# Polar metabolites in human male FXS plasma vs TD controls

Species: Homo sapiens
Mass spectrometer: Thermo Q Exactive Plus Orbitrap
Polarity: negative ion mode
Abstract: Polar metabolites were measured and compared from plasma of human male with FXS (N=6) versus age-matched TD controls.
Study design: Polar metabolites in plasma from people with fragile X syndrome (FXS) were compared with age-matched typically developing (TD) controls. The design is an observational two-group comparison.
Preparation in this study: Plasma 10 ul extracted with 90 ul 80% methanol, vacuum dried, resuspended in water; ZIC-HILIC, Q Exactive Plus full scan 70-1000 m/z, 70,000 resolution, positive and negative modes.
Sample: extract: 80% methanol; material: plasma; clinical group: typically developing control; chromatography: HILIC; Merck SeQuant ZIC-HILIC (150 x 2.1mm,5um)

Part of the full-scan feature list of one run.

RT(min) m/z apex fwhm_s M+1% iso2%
11.38 118.050 7.0e4 69 - -
11.42 170.082 7.3e4 23 - -
11.45 129.031 2.2e5 298 - -
11.45 285.155 1.1e5 14 - -
11.48 305.048 3.0e5 20 11 -
11.50 133.051 4.2e5 7 - -
11.54 87.007 5.0e5 101 - -
11.59 94.976 1.9e5 23 - -
11.59 172.949 1.2e5 17 - -
11.59 94.970 7.0e4 17 - -
11.64 133.051 4.6e5 6 - -
11.64 189.077 3.7e5 20 - -
11.64 116.024 2.5e5 20 - -
11.64 108.038 1.8e5 20 - -
11.64 120.019 1.8e5 20 - -
11.64 154.061 1.6e5 140 - -
11.64 156.056 1.4e5 19 - -
11.64 132.019 1.3e5 20 - -
11.64 162.078 1.1e5 33 - -
11.64 76.003 1.0e5 10 - -
11.64 155.035 1.0e5 9 - -
11.67 131.035 8.4e5 6 - -
11.67 172.964 1.1e5 6 - -
11.67 148.014 7.6e4 58 - -
11.67 246.992 7.1e4 13 - -
11.69 74.992 2.0e5 42 - -
11.74 134.035 8.9e5 20 - -
11.74 157.051 8.3e5 20 - -
11.74 136.051 8.0e5 45 - -
11.74 92.024 7.7e5 48 - -
11.74 130.040 7.7e5 20 - -
11.74 133.051 7.1e5 6 - -
11.74 85.028 6.0e5 84 - -
11.74 175.062 5.2e5 20 - -
11.74 147.067 5.2e5 20 - -
11.74 108.019 5.1e5 20 - -
11.74 150.066 5.0e5 20 - -
11.74 149.046 4.1e5 20 - -
11.74 173.046 3.8e5 20 - -
11.74 187.062 3.6e5 20 - -
11.74 119.024 3.5e5 20 - -
11.74 160.051 3.4e5 20 - -
11.74 144.056 3.3e5 20 - -
11.74 146.035 3.1e5 20 - -
11.74 177.077 2.7e5 20 - -
11.74 214.073 2.7e5 20 - -
11.74 173.082 2.6e5 20 - -
11.74 158.046 2.5e5 20 - -
11.74 135.030 2.2e5 100 - -
11.74 150.030 2.2e5 19 - -
11.74 210.078 2.0e5 20 - -
11.74 123.019 1.9e5 20 - -
11.74 178.061 1.8e5 20 - -
11.74 196.062 1.7e5 19 - -
11.74 119.060 1.7e5 20 - -
11.74 174.066 1.7e5 20 - -
11.74 134.071 1.6e5 20 - -
11.74 147.029 1.5e5 38 - -
11.74 158.035 1.5e5 20 - -
11.74 135.019 1.5e5 20 - -
11.74 176.046 1.3e5 19 - -
11.74 169.051 1.3e5 17 - -
11.74 203.057 1.3e5 22 - -
11.74 211.073 1.3e5 19 - -
11.74 177.041 1.2e5 19 - -
11.74 118.004 1.2e5 19 - -
11.74 142.040 1.2e5 22 - -
11.74 165.077 1.2e5 32 - -
11.74 94.040 9.5e4 7 - -
11.74 98.035 9.0e4 19 - -
11.74 182.046 8.7e4 17 - -
11.74 104.024 8.3e4 23 - -
11.74 155.045 6.9e4 19 - -
11.81 238.870 3.8e5 17 - -
11.81 172.949 1.2e5 13 - -
11.81 239.871 2.0e5 16 - -
11.83 234.872 3.1e5 17 - -
11.83 318.848 1.6e5 14 - -
11.83 315.849 1.1e5 14 - -
11.86 240.871 5.7e5 15 - -
11.86 237.871 3.5e5 15 - -
11.86 236.870 2.3e5 14 - -
11.86 242.873 2.2e5 14 - -
11.86 316.848 1.1e5 16 - -
11.86 312.850 1.0e5 13 11 69
11.86 317.849 7.3e4 14 - -
11.91 159.113 2.0e5 19 - -
11.91 78.973 7.1e4 173 - -
11.93 94.976 1.4e5 7 - -
11.93 94.003 1.1e5 22 - -
11.93 172.965 1.1e5 12 - -
11.95 133.051 4.0e5 14 - -
11.95 172.051 6.9e4 13 - -
11.98 172.950 1.1e5 13 - -
12.00 74.992 1.9e5 26 - -
12.00 371.869 1.0e5 68 - -
12.00 430.836 7.7e4 57 - -
12.03 172.950 1.2e5 19 - -
12.03 94.970 7.2e4 10 - -
12.05 293.891 3.4e5 138 - -
12.05 94.976 1.8e5 9 - -
12.05 372.866 7.6e4 65 - -
12.06 311.902 2.4e5 133 - -
12.06 364.890 8.5e4 58 - -
12.08 133.051 3.8e5 6 - -
12.10 288.909 2.0e5 81 - -
12.12 133.051 5.0e5 6 - -
12.12 286.912 4.1e5 82 - -
12.12 172.965 1.1e5 9 - -
12.12 205.073 9.8e4 14 - -
12.12 172.963 9.1e4 6 - -
12.12 132.019 9.0e4 10 - -
12.12 169.051 8.8e4 29 - -
12.12 172.051 8.5e4 7 - -
12.12 155.035 8.3e4 12 - -
12.12 199.073 8.1e4 6 - -
12.12 217.073 8.0e4 6 - -
12.12 203.057 7.8e4 22 - -
12.12 118.004 7.3e4 7 - -
12.12 182.046 7.3e4 9 - -
12.15 209.934 8.5e4 58 - -
12.15 142.040 8.1e4 16 - -
12.15 166.017 7.9e4 14 - -
12.17 370.869 4.1e5 85 - -
12.17 287.912 7.8e4 49 - -
12.24 170.942 9.4e4 13 - -
12.24 185.046 9.2e4 23 - -
12.27 172.949 1.3e5 12 - -
12.34 133.051 3.4e5 13 - -
12.34 94.003 1.2e5 7 - -
12.34 138.030 1.1e5 10 - -
12.34 176.046 8.1e4 14 - -
12.34 98.035 7.9e4 9 - -
12.34 104.024 7.5e4 7 - -
12.34 115.014 7.4e4 7 - -
12.34 140.045 7.1e4 12 - -
12.41 94.991 3.6e5 4 - -
12.41 133.050 3.3e5 6 - -
12.46 313.186 2.3e5 22 - -
12.49 94.976 1.9e5 7 - -
12.51 191.093 7.3e4 23 - -
12.51 320.063 2.2e5 14 13 -
12.53 133.051 4.5e5 9 - -
12.53 172.949 1.3e5 27 - -
12.53 158.071 1.0e5 22 - -
12.53 134.071 9.8e4 23 - -
12.53 137.046 9.7e4 22 - -
12.53 98.035 8.9e4 19 - -
12.53 172.051 8.7e4 6 - -
12.53 185.090 8.6e4 22 - -
12.53 177.041 8.2e4 38 - -
12.53 193.090 8.2e4 68 - -
12.53 205.073 8.2e4 6 - -
12.53 142.040 7.6e4 6 - -
12.53 203.088 7.5e4 23 - -
12.53 146.054 7.4e4 6 - -
12.53 149.035 7.2e4 10 - -
12.53 151.062 6.9e4 6 - -
12.56 151.117 1.1e5 17 - -
12.56 379.031 1.0e5 20 17 25
12.56 321.060 8.7e4 19 - -
12.58 234.921 4.0e5 129 - -
12.58 126.055 2.3e5 42 - -
12.58 397.041 1.3e5 20 - -
12.61 172.965 1.1e5 7 - -
12.63 133.051 6.0e5 6 - -
12.63 162.066 4.0e5 7 - -
12.63 213.089 1.7e5 7 - -
12.63 191.057 1.7e5 6 - -
12.63 183.067 1.6e5 6 - -
12.63 200.057 1.6e5 6 - -
12.63 89.013 1.5e5 6 - -
12.63 156.056 1.4e5 6 - -
12.63 119.060 1.4e5 23 - -
12.63 176.046 1.3e5 9 - -
12.63 158.035 1.3e5 6 - -
12.63 135.019 1.3e5 6 - -
12.63 135.067 1.2e5 6 - -
12.63 226.073 1.2e5 4 - -
12.63 203.057 1.1e5 14 - -
12.63 199.073 1.0e5 6 - -
12.63 203.093 1.0e5 7 - -
12.63 110.043 9.5e4 16 - -
12.63 162.030 9.4e4 13 - -
12.63 204.089 9.2e4 42 - -
12.63 170.046 8.9e4 12 - -
12.63 212.057 8.9e4 4 - -
12.63 147.055 8.6e4 10 - -
12.63 185.046 8.4e4 7 - -
12.65 94.003 1.4e5 6 - -
12.65 76.003 7.5e4 6 - -
12.68 175.954 7.6e4 124 - -
12.73 133.050 3.2e5 7 - -
12.75 172.969 1.6e5 82 - -
12.77 95.012 7.8e4 16 - -
12.77 209.934 7.0e4 19 - -
12.82 94.976 1.6e5 13 - -
12.85 172.965 1.1e5 6 - -
12.89 172.949 1.2e5 9 - -
12.89 132.019 8.7e4 19 - -
